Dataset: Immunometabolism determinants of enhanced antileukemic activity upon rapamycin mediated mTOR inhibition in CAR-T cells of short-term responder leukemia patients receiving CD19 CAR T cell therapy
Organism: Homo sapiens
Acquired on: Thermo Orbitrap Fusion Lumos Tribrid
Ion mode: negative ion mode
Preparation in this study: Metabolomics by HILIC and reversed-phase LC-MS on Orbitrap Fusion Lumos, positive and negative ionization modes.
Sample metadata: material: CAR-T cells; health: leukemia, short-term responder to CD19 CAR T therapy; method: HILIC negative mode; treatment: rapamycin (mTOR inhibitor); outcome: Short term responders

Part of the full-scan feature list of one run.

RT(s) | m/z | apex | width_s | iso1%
650 | 114.936 | 4.6e4 | 7 | -
650 | 421.071 | 1.7e5 | 2 | -
650 | 309.042 | 1.2e5 | 3 | -
650 | 143.026 | 1.0e5 | 4 | -
650 | 533.101 | 9.8e4 | 3 | 42
650 | 615.105 | 4.8e4 | 5 | -
650 | 391.045 | 4.4e4 | 3 | -
651 | 203.048 | 4.0e5 | 4 | 7
651 | 535.111 | 2.3e5 | 4 | -
651 | 287.060 | 1.3e5 | 3 | -
651 | 483.102 | 1.2e5 | 3 | -
651 | 505.084 | 8.2e4 | 2 | -
651 | 687.189 | 4.3e4 | 3 | -
651 | 679.145 | 4.2e4 | 3 | -
651 | 513.128 | 3.2e5 | 4 | -
651 | 290.004 | 2.8e5 | 3 | -
651 | 257.019 | 9.0e4 | 3 | -
651 | 709.171 | 7.7e4 | 3 | -
651 | 264.072 | 6.2e4 | 3 | -
651 | 179.003 | 5.2e4 | 3 | -
651 | 316.082 | 5.1e4 | 3 | -
651 | 371.099 | 4.6e4 | 4 | -
652 | 76.048 | 1.2e5 | 3 | -
652 | 294.100 | 1.2e5 | 3 | -
652 | 385.069 | 8.4e4 | 4 | -
652 | 118.026 | 7.4e4 | 3 | -
652 | 258.030 | 6.8e4 | 5 | -
652 | 731.153 | 6.4e4 | 3 | -
652 | 349.117 | 4.1e4 | 3 | -
652 | 233.074 | 4.4e5 | 5 | -
652 | 368.091 | 3.4e5 | 4 | -
652 | 172.049 | 3.0e5 | 5 | -
652 | 346.109 | 2.8e5 | 4 | -
652 | 324.127 | 2.0e5 | 4 | -
652 | 105.074 | 1.7e5 | 4 | -
652 | 287.046 | 1.6e5 | 4 | -
652 | 87.064 | 1.3e5 | 4 | -
652 | 739.198 | 1.1e5 | 4 | -
652 | 250.996 | 1.0e5 | 4 | -
652 | 133.060 | 9.5e4 | 5 | -
652 | 261.053 | 9.0e4 | 3 | -
652 | 542.152 | 8.8e4 | 3 | -
652 | 761.179 | 8.6e4 | 3 | -
652 | 209.029 | 8.5e4 | 4 | -
652 | 149.064 | 7.8e4 | 4 | -
652 | 229.048 | 7.6e4 | 3 | -
652 | 231.011 | 5.6e4 | 5 | -
652 | 175.057 | 5.3e4 | 5 | -
652 | 419.667 | 5.1e4 | 4 | -
652 | 717.216 | 5.0e4 | 3 | -
653 | 236.048 | 3.3e5 | 5 | -
653 | 98.972 | 1.1e5 | 12 | -
653 | 291.079 | 9.2e4 | 3 | -
653 | 254.052 | 7.0e4 | 6 | -
653 | 564.133 | 6.7e4 | 4 | -
653 | 189.027 | 5.8e4 | 5 | -
653 | 402.033 | 5.8e4 | 4 | -
653 | 166.994 | 4.6e4 | 21 | -
653 | 647.140 | 4.4e4 | 5 | -
653 | 271.030 | 4.3e4 | 5 | -
653 | 241.040 | 4.3e4 | 6 | -
653 | 247.053 | 4.2e4 | 4 | -
654 | 451.098 | 2.2e5 | 6 | -
654 | 172.958 | 2.4e5 | 2 | -
654 | 232.925 | 1.3e5 | 2 | -
654 | 194.906 | 1.0e5 | 5 | -
654 | 208.935 | 1.0e5 | 2 | -
654 | 196.994 | 9.2e4 | 3 | -
654 | 264.066 | 8.9e4 | 3 | -
654 | 201.997 | 5.0e4 | 4 | -
655 | 381.125 | 2.9e5 | 3 | -
655 | 87.009 | 2.1e5 | 5 | -
655 | 483.101 | 2.0e5 | 3 | -
655 | 295.050 | 2.0e5 | 2 | -
655 | 93.009 | 1.1e5 | 2 | -
655 | 102.010 | 1.0e5 | 5 | -
655 | 139.897 | 1.0e5 | 5 | -
655 | 693.214 | 8.3e4 | 2 | -
655 | 248.973 | 5.8e4 | 5 | -
655 | 565.104 | 5.3e4 | 4 | -
655 | 102.020 | 5.0e4 | 10 | -
655 | 158.939 | 2.0e5 | 13 | -
655 | 671.233 | 9.2e4 | 2 | -
655 | 661.179 | 7.8e4 | 2 | -
656 | 112.923 | 1.6e5 | 93 | -
656 | 321.100 | 5.6e4 | 8 | -
656 | 178.293 | 4.1e4 | 4 | -
657 | 122.976 | 3.9e5 | 2 | -
657 | 236.590 | 1.5e5 | 5 | -
657 | 99.045 | 7.0e4 | 5 | -
657 | 285.978 | 6.9e4 | 5 | -
657 | 758.256 | 6.3e4 | 7 | -
657 | 385.128 | 5.7e4 | 7 | -
657 | 320.030 | 5.2e5 | 9 | 17
657 | 86.051 | 3.3e5 | 4 | -
657 | 75.009 | 2.9e5 | 8 | -
657 | 99.009 | 1.3e5 | 8 | -
657 | 232.975 | 9.7e4 | 12 | -
657 | 243.010 | 7.9e4 | 89 | -
657 | 81.953 | 6.2e4 | 5 | -
657 | 377.123 | 4.6e4 | 7 | -
658 | 171.066 | 2.9e5 | 6 | -
658 | 151.078 | 2.5e5 | 3 | -
658 | 131.035 | 2.3e5 | 7 | -
658 | 235.076 | 2.1e5 | 8 | -
658 | 136.007 | 1.2e5 | 4 | -
658 | 233.155 | 1.2e5 | 116 | -
658 | 235.023 | 1.2e5 | 8 | -
658 | 240.083 | 9.6e4 | 5 | -
658 | 421.088 | 7.8e4 | 4 | -
658 | 93.973 | 7.5e4 | 4 | -
658 | 207.080 | 6.8e4 | 7 | -
658 | 127.076 | 6.8e4 | 6 | -
658 | 83.050 | 4.9e4 | 5 | -
658 | 105.019 | 4.4e4 | 6 | -
658 | 156.912 | 4.7e5 | 13 | -
658 | 195.045 | 4.1e5 | 4 | -
658 | 735.272 | 2.6e5 | 5 | 37
658 | 115.040 | 2.3e5 | 22 | -
658 | 239.081 | 2.1e5 | 5 | -
658 | 79.955 | 1.9e5 | 6 | -
658 | 466.072 | 1.8e5 | 5 | -
658 | 286.000 | 1.6e5 | 8 | -
658 | 233.219 | 1.3e5 | 5 | -
658 | 241.060 | 1.2e5 | 4 | -
658 | 239.072 | 1.2e5 | 6 | -
658 | 111.009 | 1.1e5 | 5 | -
658 | 165.982 | 8.2e4 | 9 | -
658 | 103.004 | 8.1e4 | 5 | -
658 | 165.019 | 7.1e4 | 5 | -
658 | 513.146 | 7.0e4 | 6 | -
658 | 337.017 | 6.5e4 | 4 | -
658 | 713.289 | 6.1e4 | 5 | -
659 | 119.017 | 3.9e5 | 3 | -
659 | 267.065 | 2.6e5 | 7 | -
659 | 449.175 | 2.4e5 | 5 | -
659 | 406.051 | 2.0e5 | 5 | 25
659 | 757.253 | 1.9e5 | 7 | -
659 | 284.268 | 1.0e5 | 101 | -
659 | 236.106 | 8.5e4 | 10 | -
659 | 166.994 | 6.4e4 | 11 | -
659 | 152.002 | 5.7e4 | 6 | -
659 | 341.966 | 5.3e4 | 7 | -
659 | 187.061 | 5.1e4 | 4 | -
659 | 165.075 | 4.8e4 | 16 | -
659 | 81.953 | 4.2e4 | 3 | -
659 | 375.126 | 4.2e5 | 7 | 16
659 | 333.079 | 1.2e5 | 5 | -
659 | 287.052 | 1.2e5 | 4 | -
659 | 245.984 | 1.1e5 | 8 | -
659 | 335.075 | 1.0e5 | 3 | -
659 | 305.079 | 7.3e4 | 5 | -
659 | 111.020 | 6.1e4 | 5 | -
660 | 579.176 | 3.3e5 | 8 | 23
660 | 87.009 | 2.6e5 | 5 | -
660 | 141.012 | 1.8e5 | 4 | -
660 | 129.056 | 1.6e5 | 29 | -
660 | 111.947 | 4.1e4 | 4 | -
661 | 453.104 | 2.2e5 | 2 | -
661 | 489.034 | 1.8e5 | 2 | -
661 | 121.030 | 1.7e5 | 10 | -
661 | 661.180 | 1.3e5 | 4 | -
661 | 373.066 | 8.9e4 | 3 | -
661 | 471.157 | 7.8e4 | 6 | -
661 | 281.044 | 7.0e4 | 5 | -
661 | 403.140 | 6.8e4 | 8 | -
661 | 483.101 | 3.5e5 | 5 | 18
661 | 295.050 | 2.5e5 | 6 | 11
661 | 94.981 | 2.5e5 | 4 | -
661 | 98.972 | 2.4e5 | 2 | -
661 | 72.993 | 2.3e5 | 11 | -
661 | 333.074 | 9.8e4 | 3 | -
661 | 131.071 | 5.9e4 | 93 | -
661 | 287.977 | 4.9e4 | 2 | -
661 | 743.183 | 4.8e4 | 2 | -
662 | 179.038 | 4.3e5 | 83 | 6
662 | 156.912 | 4.0e5 | 86 | -
662 | 87.009 | 3.4e5 | 4 | -
662 | 75.009 | 3.2e5 | 9 | -
662 | 565.104 | 1.6e5 | 4 | 18
662 | 273.979 | 6.7e4 | 4 | -
662 | 647.108 | 6.3e4 | 4 | -
662 | 259.073 | 5.6e4 | 5 | -
662 | 114.936 | 5.4e4 | 20 | -
662 | 141.023 | 2.1e5 | 12 | -
662 | 123.902 | 1.8e5 | 30 | -
662 | 141.023 | 1.7e5 | 13 | -
662 | 114.921 | 5.4e4 | 5 | -
662 | 337.059 | 4.6e4 | 8 | -
663 | 221.031 | 1.3e5 | 13 | -
663 | 194.989 | 1.0e5 | 27 | -
663 | 125.900 | 7.4e4 | 56 | -
663 | 173.057 | 6.0e4 | 4 | -
663 | 293.029 | 5.4e4 | 8 | -
663 | 124.007 | 4.9e4 | 20 | -
663 | 332.090 | 9.9e4 | 5 | -
663 | 255.056 | 9.1e4 | 13 | -
664 | 195.044 | 4.8e5 | 5 | 5
665 | 116.973 | 2.4e5 | 32 | -
665 | 119.947 | 1.1e5 | 30 | -
